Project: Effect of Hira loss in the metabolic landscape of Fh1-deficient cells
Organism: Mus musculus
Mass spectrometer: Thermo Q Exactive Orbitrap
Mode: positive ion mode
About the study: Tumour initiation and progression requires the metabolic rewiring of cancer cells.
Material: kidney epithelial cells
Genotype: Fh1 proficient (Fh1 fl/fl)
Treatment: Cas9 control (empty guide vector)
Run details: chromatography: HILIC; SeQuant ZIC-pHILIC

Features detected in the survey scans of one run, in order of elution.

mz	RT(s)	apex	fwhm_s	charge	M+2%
342.044	464	1.1e6	34	-	-
135.066	464	9.1e5	22	-	-
450.047	464	8.5e5	35	-	-
177.043	464	8.5e5	28	-	-
154.050	464	8.4e5	23	-	-
287.043	464	8.1e5	28	-	-
551.060	464	7.9e5	27	-	-
283.049	464	7.9e5	30	-	-
79.228	464	7.8e5	32	-	-
662.059	464	6.6e5	30	-	-
199.108	464	6.1e5	23	-	-
220.118	464	5.3e5	24	-	-
419.551	464	3.5e5	10	-	-
153.066	464	3.2e5	42	-	-
127.050	464	3.1e5	42	-	-
181.037	464	3.0e5	24	-	-
185.097	464	2.7e5	20	-	-
181.097	464	2.6e5	20	-	-
720.054	464	2.6e5	28	-	-
339.047	464	2.6e5	21	-	-
168.065	464	2.4e5	32	-	-
473.551	464	2.3e5	8	-	-
79.021	465	2.4e6	12	-	-
448.050	465	2.0e6	35	-	-
336.052	465	1.8e6	31	-	-
130.050	465	8.2e5	23	-	-
130.123	465	6.5e5	75	-	-
447.050	465	3.4e5	19	-	-
418.552	465	3.1e5	22	-	-
172.073	465	2.2e5	13	-	-
611.052	466	2.8e5	14	-	-
344.042	466	2.3e5	21	-	-
104.070	467	2.0e6	6	-	-
120.081	467	4.1e5	65	-	-
304.086	468	1.6e6	6	-	-
287.059	468	7.0e5	27	-	-
303.090	468	4.6e5	6	-	-
390.177	468	4.4e5	5	-	-
309.041	468	3.8e5	7	-	-
212.060	468	2.4e5	7	-	-
98.983	469	3.9e5	6	-	-
395.132	469	2.7e5	7	-	-
243.108	469	2.4e5	7	-	-
383.217	471	2.2e6	69	-	-
257.149	471	2.0e6	69	-	-
88.076	471	1.2e6	7	-	-
313.175	471	6.8e5	52	-	-
276.196	471	6.2e5	38	-	-
288.143	471	4.7e5	36	-	-
402.159	471	3.1e5	9	-	-
155.081	471	2.5e5	36	-	-
323.174	472	1.2e6	48	-	-
416.155	472	5.1e5	13	-	-
232.117	472	4.7e5	21	-	-
212.117	472	3.8e5	8	-	-
244.118	472	3.7e5	50	-	-
336.180	472	3.6e5	32	-	-
185.092	472	3.4e5	36	-	-
364.117	472	2.9e5	8	-	-
388.196	472	2.8e5	6	-	-
240.142	472	2.4e5	21	-	-
148.097	473	2.0e6	12	-	-
74.097	473	2.0e6	51	-	-
123.055	473	1.3e6	42	-	-
241.154	473	1.2e6	51	1	17
113.071	473	9.5e5	52	-	-
117.066	473	8.2e5	22	-	-
82.052	473	7.3e5	133	-	-
130.086	473	7.3e5	17	-	-
139.050	473	6.7e5	58	-	-
126.055	473	6.6e5	61	-	-
158.081	473	6.4e5	31	-	-
112.076	473	5.1e5	17	-	-
88.112	473	5.0e5	13	-	-
150.058	473	4.8e5	29	-	-
100.076	473	4.7e5	20	-	-
114.055	473	3.9e5	9	-	-
147.022	473	3.5e5	13	-	-
129.102	473	3.2e5	21	-	-
72.081	473	2.9e5	6	-	-
156.102	473	2.6e5	9	-	-
225.123	473	2.4e5	23	-	-
87.055	473	2.2e5	9	-	-
81.017	473	2.2e5	13	-	-
84.044	473	2.2e5	8	-	-
196.097	473	2.2e5	13	-	-
274.187	474	5.6e5	17	-	-
331.201	474	2.9e5	41	-	-
285.181	474	2.8e5	9	-	-
261.144	474	2.2e5	14	-	-
230.113	475	3.1e5	17	-	-
372.065	475	2.8e5	28	-	-
261.159	475	2.5e5	10	-	-
386.195	476	7.4e5	14	1	-
409.176	476	7.3e5	17	-	-
297.159	476	4.2e5	73	-	-
332.005	476	4.1e5	44	-	-
197.091	476	2.8e5	36	-	-
149.026	476	2.8e5	13	-	-
212.071	476	2.8e5	27	-	-
205.037	476	2.5e5	19	-	-
249.123	477	2.4e5	13	-	-
132.065	479	9.2e5	16	-	-
377.140	479	7.6e5	10	-	-
149.023	479	6.7e5	59	-	-
228.123	479	5.6e5	52	-	-
142.086	479	5.6e5	53	-	-
414.259	479	4.9e5	23	-	-
98.984	479	4.8e5	13	-	-
384.221	479	4.4e5	30	-	-
428.275	479	3.9e5	16	-	-
218.102	479	3.3e5	33	-	-
243.137	479	3.2e5	23	-	-
294.133	479	2.2e5	19	-	-
425.177	480	7.1e5	53	-	-
276.066	480	3.8e5	15	-	-
336.147	480	3.5e5	16	-	-
171.096	480	3.3e5	17	-	-
262.143	480	2.7e5	36	-	-
248.169	480	2.3e5	43	-	-
256.081	480	2.3e5	9	-	-
135.101	480	2.3e5	16	-	-
149.071	481	2.5e5	13	-	-
118.086	482	2.3e6	67	-	-
327.158	482	9.6e5	7	-	-
162.112	482	6.5e5	5	-	-
98.983	482	4.9e5	16	-	-
127.086	482	3.1e5	32	-	-
212.177	482	2.2e5	10	-	-
157.097	483	7.3e5	49	-	-
332.999	483	5.5e5	39	-	-
225.134	483	5.4e5	54	-	-
231.124	483	5.1e5	45	-	-
100.112	483	5.1e5	30	-	-
217.107	483	3.4e5	39	-	-
401.194	483	3.3e5	31	-	-
174.992	483	2.5e5	20	-	-
205.143	484	3.7e5	66	-	-
126.091	484	2.4e5	10	-	-
186.221	486	5.0e5	50	-	-
136.062	486	2.9e5	28	-	-
457.268	486	2.4e5	17	-	-
160.097	487	1.2e6	74	-	-
333.168	487	2.4e5	9	-	-
172.110	487	2.3e5	13	-	-
224.185	487	2.3e5	13	-	-
190.117	488	3.9e5	46	-	-
271.165	488	2.6e5	27	-	-
279.159	489	6.1e5	51	-	-
245.149	489	2.3e5	15	-	-
79.021	490	2.1e6	5	-	-
204.087	490	9.7e5	13	-	-
301.142	490	4.6e5	6	-	-
332.185	490	4.0e5	36	-	-
140.011	490	3.7e5	43	-	-
99.055	490	3.6e5	9	-	-
243.148	490	2.6e5	12	-	-
187.107	491	1.3e6	69	1	-
440.205	491	8.0e5	53	1	-
486.280	491	5.6e5	34	-	-
226.107	491	4.4e5	38	-	-
374.062	491	2.8e5	24	-	-
656.251	493	1.5e6	59	1	23
246.181	493	4.5e5	22	-	-
405.171	493	4.3e5	33	-	-
299.160	493	2.8e5	19	-	-
72.081	493	2.6e5	13	-	-
212.072	494	3.7e5	23	-	-
154.086	494	2.9e5	19	-	-
205.037	494	2.5e5	7	-	-
94.065	494	2.2e5	19	-	-
111.117	495	6.1e5	53	-	-
111.055	495	5.8e5	53	-	-
96.064	495	4.9e5	19	-	-
177.054	495	2.9e5	15	-	-
122.081	495	2.8e5	13	-	-
212.012	495	2.7e5	25	-	-
92.071	495	2.5e5	6	-	-
438.378	495	2.5e5	17	-	-
317.171	495	2.2e5	19	-	-
401.247	496	7.0e5	50	-	-
204.098	496	6.4e5	15	-	-
458.216	497	1.6e6	12	1	-
446.168	497	9.7e5	34	-	-
231.133	497	8.4e5	68	-	-
316.162	497	6.0e5	39	-	-
138.066	497	4.4e5	8	-	-
180.102	497	3.6e5	32	-	-
212.176	497	3.3e5	7	-	-
206.140	497	2.8e5	34	-	-
427.154	497	2.6e5	13	-	-
212.015	497	2.6e5	23	-	-
104.107	497	2.4e5	13	-	-
201.087	497	2.3e5	8	-	-
142.097	497	2.2e5	23	-	-
366.210	497	2.2e5	10	-	-
247.057	498	1.3e6	10	-	-
188.103	498	7.4e5	14	-	-
786.162	500	3.4e5	10	-	-
343.186	500	2.4e5	10	-	-
201.160	500	2.3e5	25	-	-
229.118	501	2.7e6	62	-	-
305.251	501	4.9e5	60	-	-
234.108	501	3.5e5	21	-	-
184.097	501	2.6e5	10	-	-
212.081	502	1.4e6	51	-	-
98.983	502	5.3e5	23	-	-
86.096	502	3.5e5	6	-	-
216.094	502	3.0e5	12	-	-
480.126	502	3.0e5	12	-	-
317.154	502	2.6e5	14	-	-
105.074	503	8.3e5	48	-	-
298.096	503	4.1e5	53	-	-
173.092	503	3.5e5	10	-	-
246.133	503	3.3e5	38	-	-
198.112	503	3.0e5	13	-	-
145.097	503	2.5e5	15	-	-
405.198	504	1.2e6	29	-	-
230.121	504	3.5e5	16	-	-
344.227	504	2.6e5	27	-	-
283.121	504	2.4e5	14	-	-
147.076	504	2.4e5	14	-	-
786.598	504	2.2e5	10	-	-
550.708	505	4.6e5	27	2	-
308.090	505	2.9e5	16	-	-
634.270	505	2.8e5	9	-	-
406.131	505	2.3e5	10	-	-
448.162	505	2.3e5	20	-	-
134.081	506	6.2e5	16	-	-
151.096	506	3.5e5	43	-	-
370.233	506	3.4e5	39	-	-
308.196	506	2.7e5	16	-	-
312.158	506	2.5e5	9	-	-
198.097	506	2.3e5	15	-	-
212.109	508	1.4e6	71	-	-
106.086	508	1.4e6	20	-	-
195.088	508	8.7e5	67	-	-
212.078	508	8.5e5	28	-	-
129.066	508	7.7e5	48	-	-
339.620	508	5.8e5	33	-	-
438.178	508	5.4e5	28	-	-
344.034	508	4.7e5	59	-	-
302.070	508	4.5e5	13	-	-
96.064	508	4.1e5	8	-	-
212.118	508	4.0e5	45	-	-
445.665	508	3.5e5	8	-	-
307.026	508	3.4e5	8	-	-
239.148	508	3.0e5	17	-	-
91.054	508	2.3e5	6	-	-
275.103	509	1.7e6	37	-	-
190.107	509	1.7e6	64	-	-
146.081	509	8.9e5	15	-	-
180.086	509	7.8e5	22	-	-
113.090	509	6.0e5	46	-	-
109.076	509	3.7e5	43	-	-
518.113	509	3.6e5	13	-	-
243.133	509	2.7e5	8	-	-
130.159	509	2.5e5	29	-	-
102.055	510	1.4e6	5	-	-
344.090	510	1.1e6	10	-	-
391.284	510	4.9e5	9	-	-
89.071	510	3.0e5	9	-	-
240.170	510	2.7e5	12	-	-
275.134	511	2.0e6	14	1	-
290.134	511	6.7e5	31	-	-
86.096	511	2.6e5	9	-	-
414.139	511	2.5e5	10	-	-
244.079	511	2.2e5	18	-	-
146.980	512	1.1e6	52	-	-
216.066	512	7.6e5	30	-	-
286.200	512	4.6e5	6	-	-
353.206	512	3.8e5	52	-	-
230.139	512	3.0e5	6	-	-
276.106	512	2.6e5	12	-	-
88.076	513	1.6e6	17	-	-
148.097	513	1.1e6	14	-	-
385.128	513	8.1e5	9	-	-
141.113	513	6.3e5	14	-	-
196.080	513	4.8e5	56	-	-
168.069	513	4.7e5	21	-	-
125.107	513	4.7e5	7	-	-
168.113	513	4.3e5	12	-	-
169.097	513	4.1e5	14	-	-
603.191	513	3.7e5	9	-	-
289.139	513	2.9e5	12	-	-
340.122	513	2.8e5	13	-	-
265.166	513	2.5e5	14	-	-
461.138	515	7.2e5	32	-	-
596.216	515	5.9e5	13	-	-
601.192	515	4.8e5	5	-	-
385.196	515	4.6e5	24	-	-
126.102	515	4.5e5	14	-	-
259.092	515	3.3e5	7	-	-
486.221	515	3.3e5	5	-	-
194.117	516	1.9e6	74	-	-
193.095	516	6.5e5	29	-	-
506.204	516	5.0e5	31	-	-
215.094	517	1.8e6	73	-	-
270.148	517	1.3e6	50	-	-
104.107	517	1.2e6	14	-	-
380.173	517	7.0e5	61	-	-
168.077	517	5.7e5	9	-	-
519.201	517	3.1e5	12	-	-
213.094	518	2.3e6	35	-	-
446.066	518	6.8e5	12	-	-
439.210	518	4.8e5	8	-	-
97.040	518	4.7e5	10	-	-
97.076	518	3.8e5	3	-	-
388.253	518	3.4e5	9	-	-
602.189	519	1.8e6	24	-	-
120.062	519	1.8e6	9	-	-
308.114	519	1.4e6	12	-	-
502.275	519	1.2e6	13	-	-
120.071	519	7.2e5	13	-	-
396.168	519	6.0e5	16	-	-
203.052	519	4.7e5	27	-	-
307.117	519	4.6e5	10	-	-
158.154	519	4.2e5	7	-	-
422.125	519	2.7e5	27	-	-
258.064	519	2.2e5	16	-	-
331.152	520	2.4e6	18	-	-
276.191	520	1.8e6	15	-	-
391.101	520	1.1e6	18	-	-
488.177	520	8.6e5	15	-	-
400.143	520	5.6e5	22	-	-
196.073	520	4.2e5	15	-	-
684.201	520	3.8e5	10	-	-
422.183	521	6.3e5	42	-	-
505.220	521	5.3e5	20	-	-
487.279	521	5.3e5	9	-	-
71.072	521	4.7e5	10	-	-
384.157	521	4.1e5	10	-	-
421.199	521	4.0e5	14	-	-
760.583	521	3.3e5	7	-	-
161.092	523	2.6e6	15	1	-
121.062	523	1.1e6	12	-	-
84.044	523	7.5e5	13	-	-
390.105	523	3.8e5	17	-	-
98.060	523	3.6e5	13	-	-
104.107	524	2.2e6	9	-	-
470.201	524	1.9e6	23	-	-
448.063	524	8.2e5	12	-	-
578.273	524	5.8e5	71	-	-
75.063	524	5.6e5	14	-	-
133.061	524	4.9e5	13	-	-
448.164	524	4.2e5	10	-	-
359.181	524	3.6e5	6	-	-
258.152	524	3.6e5	18	-	-
221.018	524	3.4e5	8	-	-
259.107	525	2.8e6	14	-	-
385.153	525	1.3e6	14	-	-
98.983	525	9.1e5	15	-	-
128.082	525	4.0e5	9	-	-
296.065	526	1.6e6	18	-	-
468.140	527	9.0e5	21	-	-
702.266	527	7.2e5	12	1	-
226.107	527	3.5e5	8	-	-
132.065	528	2.4e6	5	-	-
447.160	528	1.7e6	39	-	-
537.194	528	1.1e6	12	-	-
386.145	528	1.0e6	16	-	-
212.079	528	9.4e5	13	-	-
439.210	528	4.9e5	6	-	-
236.149	528	4.8e5	13	-	-
336.146	528	4.6e5	12	-	-
332.184	528	3.6e5	7	-	-
157.170	530	7.9e5	66	-	-
402.143	530	6.7e5	12	-	-
146.081	530	6.1e5	12	-	-
141.113	530	4.7e5	7	-	-
346.031	530	4.4e5	13	-	-
136.087	530	4.3e5	10	-	-
394.188	530	4.0e5	8	-	-
316.162	530	4.0e5	13	-	-
166.061	530	2.8e5	14	-	-
336.087	531	2.2e6	31	-	-
98.983	531	1.2e6	10	-	-
570.179	531	5.0e5	5	-	-
187.127	531	4.7e5	8	-	-
151.096	531	3.9e5	9	-	-
258.002	532	3.6e5	12	-	-
89.071	532	3.5e5	8	-	-
133.080	533	2.0e6	3	-	-
195.122	533	5.0e5	10	-	-
258.083	534	8.6e5	20	-	-
258.067	534	4.7e5	5	-	-
136.021	534	4.6e5	9	-	-
451.186	534	3.1e5	10	-	-
343.153	535	2.3e6	9	-	-
86.060	535	1.4e6	16	-	-
310.113	535	5.6e5	5	-	-
349.117	536	2.0e6	13	-	-
247.140	536	1.1e6	12	-	-
88.076	536	1.1e6	9	-	-
260.171	536	8.0e5	12	-	-
537.165	536	2.2e5	6	-	-
108.011	538	7.1e5	10	-	-
86.095	538	7.0e5	21	-	-
84.064	538	6.8e5	13	-	-
245.079	538	4.6e5	10	-	-
